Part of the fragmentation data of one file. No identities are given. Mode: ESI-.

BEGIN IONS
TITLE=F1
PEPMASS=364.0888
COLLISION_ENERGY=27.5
167.035 2
142.051 2
96.970 10
96.960 3
78.959 5
61.988 100
59.014 6
END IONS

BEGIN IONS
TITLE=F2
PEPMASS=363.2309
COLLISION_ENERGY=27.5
256.114 26
169.074 28
119.947 21
116.928 22
61.988 63
59.014 100
END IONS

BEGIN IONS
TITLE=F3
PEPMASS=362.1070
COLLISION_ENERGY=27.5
362.107 17
117.929 6
116.929 100
115.921 22
99.926 14
END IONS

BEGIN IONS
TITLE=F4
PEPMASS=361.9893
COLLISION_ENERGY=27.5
361.986 2
220.998 3
219.978 51
218.007 3
217.003 3
204.000 4
61.988 100
59.014 10
END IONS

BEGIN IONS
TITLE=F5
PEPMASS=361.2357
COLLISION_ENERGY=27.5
361.236 20
280.237 11
279.233 100
59.014 19
END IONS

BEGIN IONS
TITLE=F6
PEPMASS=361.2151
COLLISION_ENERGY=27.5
346.673 14
327.860 14
301.167 60
290.236 14
217.072 27
173.917 13
96.055 14
84.041 14
61.988 31
59.014 100
END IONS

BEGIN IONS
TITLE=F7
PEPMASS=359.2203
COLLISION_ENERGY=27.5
359.220 24
278.221 10
277.217 100
61.988 2
59.014 23
END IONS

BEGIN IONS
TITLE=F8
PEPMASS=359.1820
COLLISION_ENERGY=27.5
344.054 15
329.030 6
301.035 8
286.012 18
203.036 2
114.934 5
61.988 100
END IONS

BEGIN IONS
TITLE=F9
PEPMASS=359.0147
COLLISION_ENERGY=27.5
359.014 5
316.898 7
298.887 3
274.887 4
256.877 4
218.006 3
217.003 100
202.027 2
201.025 24
174.992 20
157.035 3
59.014 77
END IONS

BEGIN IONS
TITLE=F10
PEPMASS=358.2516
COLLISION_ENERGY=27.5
221.585 34
195.729 33
137.553 35
110.798 36
110.681 32
71.235 61
61.988 100
60.840 30
59.014 43
END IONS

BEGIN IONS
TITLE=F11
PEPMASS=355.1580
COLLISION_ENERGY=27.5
355.158 72
265.787 3
261.790 3
225.223 3
199.007 5
117.929 5
116.929 100
115.921 31
100.926 3
99.926 54
61.988 28
END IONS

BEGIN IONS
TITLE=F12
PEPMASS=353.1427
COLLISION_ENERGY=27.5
353.143 74
191.144 2
191.056 12
179.035 2
149.097 3
135.045 3
117.929 6
116.929 100
115.921 32
100.926 3
99.926 57
96.960 9
END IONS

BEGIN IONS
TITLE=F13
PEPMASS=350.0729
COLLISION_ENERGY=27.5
112.986 2
68.996 2
61.988 100
END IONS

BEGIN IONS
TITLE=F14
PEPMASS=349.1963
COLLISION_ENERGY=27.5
331.168 21
311.223 100
293.213 53
171.102 28
61.988 42
59.014 74
END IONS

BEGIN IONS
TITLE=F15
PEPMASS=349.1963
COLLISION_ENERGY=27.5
331.168 21
311.223 100
293.213 53
171.102 28
61.988 42
59.014 74
END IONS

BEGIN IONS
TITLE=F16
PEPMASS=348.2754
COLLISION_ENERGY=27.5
61.988 3
59.014 100
END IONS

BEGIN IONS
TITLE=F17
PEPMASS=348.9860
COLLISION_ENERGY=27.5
207.975 6
206.974 73
162.984 2
61.988 100
END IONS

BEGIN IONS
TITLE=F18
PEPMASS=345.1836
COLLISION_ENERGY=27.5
316.388 38
309.206 100
182.022 59
140.021 35
136.891 45
134.894 47
61.988 43
59.014 56
END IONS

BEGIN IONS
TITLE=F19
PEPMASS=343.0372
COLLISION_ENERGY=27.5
343.037 2
202.027 10
201.026 100
157.036 9
59.014 83
END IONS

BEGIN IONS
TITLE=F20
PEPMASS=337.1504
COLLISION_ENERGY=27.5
59.014 100
END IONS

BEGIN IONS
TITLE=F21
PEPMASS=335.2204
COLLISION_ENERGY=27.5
335.220 22
254.221 10
253.217 100
59.014 17
END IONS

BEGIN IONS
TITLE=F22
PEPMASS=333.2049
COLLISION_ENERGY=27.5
333.205 18
252.205 9
251.202 100
59.014 20
END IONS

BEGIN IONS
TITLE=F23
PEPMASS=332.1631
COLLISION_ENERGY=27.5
317.052 98
302.026 50
203.033 43
195.971 34
146.965 41
82.947 34
71.032 78
71.028 41
61.988 100
59.014 48
END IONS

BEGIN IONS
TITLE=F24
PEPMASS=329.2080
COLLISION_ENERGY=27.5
315.046 8
314.043 100
300.021 5
299.020 58
271.024 15
269.212 18
255.029 6
227.035 6
215.035 4
199.040 4
183.045 5
165.991 16
164.983 14
133.029 5
110.001 10
61.988 34
61.018 7
59.014 31
END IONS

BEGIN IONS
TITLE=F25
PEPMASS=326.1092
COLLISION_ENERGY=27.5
61.988 100
END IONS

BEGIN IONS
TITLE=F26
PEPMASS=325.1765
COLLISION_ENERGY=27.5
312.085 5
224.913 5
61.988 100
61.018 38
60.017 17
59.014 69
END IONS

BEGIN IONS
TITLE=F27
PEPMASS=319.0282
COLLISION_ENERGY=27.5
282.084 2
150.043 4
130.088 2
112.986 100
68.996 79
END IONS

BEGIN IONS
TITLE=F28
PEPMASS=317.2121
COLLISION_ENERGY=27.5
317.212 100
END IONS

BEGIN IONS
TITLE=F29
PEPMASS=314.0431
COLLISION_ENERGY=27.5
314.043 100
300.024 4
299.020 51
271.025 12
255.030 7
243.030 5
227.035 8
215.035 7
199.040 5
183.045 9
165.991 19
164.983 19
137.996 4
136.988 6
133.030 12
123.045 11
110.001 18
65.003 7
END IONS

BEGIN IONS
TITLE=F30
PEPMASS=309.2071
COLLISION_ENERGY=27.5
309.204 100
292.200 10
291.197 90
247.206 9
209.155 32
209.118 9
193.123 23
171.103 45
155.108 50
153.093 8
152.084 17
151.113 8
151.076 23
137.097 43
115.076 8
83.050 18
61.988 13
59.014 25
END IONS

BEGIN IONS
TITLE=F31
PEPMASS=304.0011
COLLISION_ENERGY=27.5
304.000 15
204.000 4
161.990 20
161.012 2
61.988 100
59.014 4
END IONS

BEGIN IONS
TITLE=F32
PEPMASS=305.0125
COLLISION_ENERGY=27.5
244.962 5
202.951 5
133.014 3
130.966 2
115.003 2
112.986 100
68.996 68
59.014 2
END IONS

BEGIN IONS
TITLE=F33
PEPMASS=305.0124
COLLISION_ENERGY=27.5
244.961 6
202.951 7
130.966 2
112.986 100
72.993 2
68.996 77
END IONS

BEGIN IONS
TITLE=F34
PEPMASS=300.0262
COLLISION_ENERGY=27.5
300.027 100
272.029 8
271.025 75
256.034 3
255.030 32
254.022 3
243.030 20
227.035 6
226.027 2
215.035 3
199.040 5
178.998 3
163.004 2
151.004 8
148.017 5
135.009 3
108.022 4
107.014 5
END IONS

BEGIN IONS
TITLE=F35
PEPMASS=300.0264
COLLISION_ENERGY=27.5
300.027 100
272.029 7
271.025 76
256.033 2
255.030 31
254.021 3
243.030 20
227.035 8
215.035 3
199.040 4
178.998 3
163.004 2
151.004 10
148.017 5
121.029 2
108.022 4
107.014 4
65.003 2
END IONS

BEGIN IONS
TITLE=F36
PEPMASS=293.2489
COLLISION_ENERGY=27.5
293.249 100
236.106 2
221.154 2
220.146 1
193.160 1
112.986 1
96.960 12
70.098 1
70.094 1
68.996 1
61.988 1
59.014 1
END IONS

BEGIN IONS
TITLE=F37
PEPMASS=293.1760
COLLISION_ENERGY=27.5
293.176 11
237.109 5
236.105 70
222.158 6
221.155 100
220.147 47
205.123 7
192.116 7
177.092 4
71.014 7
END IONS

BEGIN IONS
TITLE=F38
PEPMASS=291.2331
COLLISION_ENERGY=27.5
291.233 100
217.072 1
209.013 3
168.888 1
126.171 1
117.132 1
99.926 2
66.897 1
61.988 11
59.014 3
END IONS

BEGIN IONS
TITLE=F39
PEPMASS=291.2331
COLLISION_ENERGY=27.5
291.233 100
289.075 3
217.072 2
209.012 4
206.996 1
192.981 1
161.064 1
149.009 3
121.030 1
74.991 2
61.988 5
59.014 2
56.999 1
END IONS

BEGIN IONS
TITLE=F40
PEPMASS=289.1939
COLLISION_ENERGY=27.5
223.002 28
113.109 30
73.029 35
61.988 100
61.060 32
59.014 33
END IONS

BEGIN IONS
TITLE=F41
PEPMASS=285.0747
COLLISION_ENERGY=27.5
285.073 2
165.056 6
161.045 4
123.047 9
122.037 100
120.997 8
119.050 5
113.025 3
110.935 2
109.030 3
101.025 4
85.030 4
73.029 3
71.014 9
61.988 2
59.014 4
END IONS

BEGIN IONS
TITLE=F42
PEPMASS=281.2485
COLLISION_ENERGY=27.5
281.248 100
END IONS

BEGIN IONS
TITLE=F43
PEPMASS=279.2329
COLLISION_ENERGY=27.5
279.233 100
END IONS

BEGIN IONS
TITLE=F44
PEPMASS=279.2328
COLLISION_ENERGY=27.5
279.233 100
END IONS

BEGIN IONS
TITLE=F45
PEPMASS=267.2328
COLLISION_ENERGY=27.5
267.233 100
162.139 1
142.956 1
123.864 1
107.014 1
101.052 1
98.956 3
59.014 1
END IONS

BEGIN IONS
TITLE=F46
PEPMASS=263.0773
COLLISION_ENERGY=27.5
59.014 100
END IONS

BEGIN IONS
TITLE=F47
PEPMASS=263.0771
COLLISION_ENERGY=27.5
59.014 100
END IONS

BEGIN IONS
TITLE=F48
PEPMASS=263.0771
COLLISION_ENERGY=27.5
59.014 100
END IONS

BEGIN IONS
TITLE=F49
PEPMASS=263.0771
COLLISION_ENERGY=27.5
221.085 14
203.075 6
137.025 3
133.069 77
125.025 4
87.009 3
59.014 100
END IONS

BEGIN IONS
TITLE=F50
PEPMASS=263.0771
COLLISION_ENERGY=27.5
59.014 100
END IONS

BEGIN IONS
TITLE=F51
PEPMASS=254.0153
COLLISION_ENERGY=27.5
169.123 7
163.113 3
99.082 2
85.030 5
73.029 2
61.988 100
59.014 2
END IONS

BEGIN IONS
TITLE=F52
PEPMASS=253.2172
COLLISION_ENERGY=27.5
253.217 100
END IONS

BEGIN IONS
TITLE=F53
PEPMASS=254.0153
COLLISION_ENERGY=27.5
169.123 7
163.113 3
99.082 2
85.030 5
73.029 2
61.988 100
59.014 2
END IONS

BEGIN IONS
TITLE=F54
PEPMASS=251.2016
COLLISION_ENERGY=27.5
251.202 100
59.014 1
END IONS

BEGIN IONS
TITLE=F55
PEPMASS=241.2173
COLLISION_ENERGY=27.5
241.217 100
155.994 1
69.687 1
61.988 1
END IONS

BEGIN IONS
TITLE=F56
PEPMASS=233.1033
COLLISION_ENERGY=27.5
233.103 100
218.073 5
217.072 87
173.045 2
161.064 3
159.085 2
150.009 3
149.009 63
134.994 6
74.991 7
59.014 9
END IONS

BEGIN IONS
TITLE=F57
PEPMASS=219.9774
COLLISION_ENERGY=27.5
219.978 4
61.988 100
59.014 13
END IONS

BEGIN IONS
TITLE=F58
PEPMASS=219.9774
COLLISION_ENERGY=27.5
219.978 4
61.988 100
59.014 13
END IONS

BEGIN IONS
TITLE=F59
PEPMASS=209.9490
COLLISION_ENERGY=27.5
209.949 36
61.988 100
END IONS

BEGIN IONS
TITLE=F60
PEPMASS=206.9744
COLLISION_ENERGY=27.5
206.974 9
61.988 100
END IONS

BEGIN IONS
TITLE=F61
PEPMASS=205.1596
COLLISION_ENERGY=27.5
205.160 100
189.129 2
59.014 1
END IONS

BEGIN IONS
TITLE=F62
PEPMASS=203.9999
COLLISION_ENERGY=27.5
61.988 100
59.014 3
END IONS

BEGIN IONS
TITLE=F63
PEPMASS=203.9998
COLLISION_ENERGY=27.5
61.988 100
60.017 2
59.014 6
END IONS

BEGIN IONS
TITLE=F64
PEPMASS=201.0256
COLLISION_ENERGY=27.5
201.026 19
157.036 7
59.014 100
END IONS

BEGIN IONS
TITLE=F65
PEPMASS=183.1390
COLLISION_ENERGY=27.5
183.139 100
168.006 1
111.009 1
END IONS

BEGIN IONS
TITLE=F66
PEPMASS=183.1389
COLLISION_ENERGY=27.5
183.139 100
112.986 1
111.009 1
95.014 1
END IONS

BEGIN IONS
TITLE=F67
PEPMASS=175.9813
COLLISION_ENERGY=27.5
149.025 77
65.999 100
61.988 74
END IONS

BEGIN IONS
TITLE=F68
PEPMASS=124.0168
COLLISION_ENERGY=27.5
124.017 100
117.960 3
111.009 5
97.029 6
96.022 12
95.014 5
94.030 9
83.014 5
81.034 5
73.879 3
69.035 6
57.034 5
END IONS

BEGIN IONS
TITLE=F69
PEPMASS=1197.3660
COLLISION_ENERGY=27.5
563.177 8
519.114 3
386.133 7
385.129 100
355.119 3
327.124 2
315.051 2
219.066 7
191.071 3
191.035 2
175.040 3
165.019 3
163.076 2
163.040 2
137.025 3
136.017 6
109.030 2
108.022 5
END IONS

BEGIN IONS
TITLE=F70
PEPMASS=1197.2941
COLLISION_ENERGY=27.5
520.118 9
519.114 100
477.104 5
385.129 4
316.054 5
315.051 83
314.043 20
300.027 32
299.020 15
271.025 4
255.030 3
227.035 3
166.999 6
165.991 16
164.983 5
139.004 5
137.996 4
110.001 6
END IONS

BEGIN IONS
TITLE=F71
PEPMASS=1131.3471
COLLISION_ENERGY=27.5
584.161 9
583.158 100
385.128 12
191.056 3
173.045 2
165.055 2
150.032 4
93.035 3
END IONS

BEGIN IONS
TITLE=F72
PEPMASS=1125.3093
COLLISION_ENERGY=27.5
533.130 35
330.070 5
329.067 100
328.059 8
315.048 7
314.043 90
313.035 21
299.020 40
285.040 8
271.024 7
270.017 18
255.030 4
227.035 4
183.045 3
165.991 7
164.983 8
153.019 4
110.001 3
END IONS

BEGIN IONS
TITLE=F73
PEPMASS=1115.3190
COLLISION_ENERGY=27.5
344.085 5
343.082 100
329.063 3
328.059 49
314.039 4
313.035 92
298.012 10
285.041 27
271.021 3
270.017 67
242.022 10
226.027 4
198.032 2
186.032 2
END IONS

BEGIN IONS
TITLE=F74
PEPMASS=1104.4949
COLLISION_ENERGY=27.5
1104.495 3
628.212 14
627.209 100
586.171 4
572.156 4
552.196 6
551.194 43
540.167 3
536.170 3
495.167 11
481.151 7
452.148 2
279.233 7
END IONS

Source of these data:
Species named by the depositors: Zanthoxylum armatum
MS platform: Q Exactive
Project: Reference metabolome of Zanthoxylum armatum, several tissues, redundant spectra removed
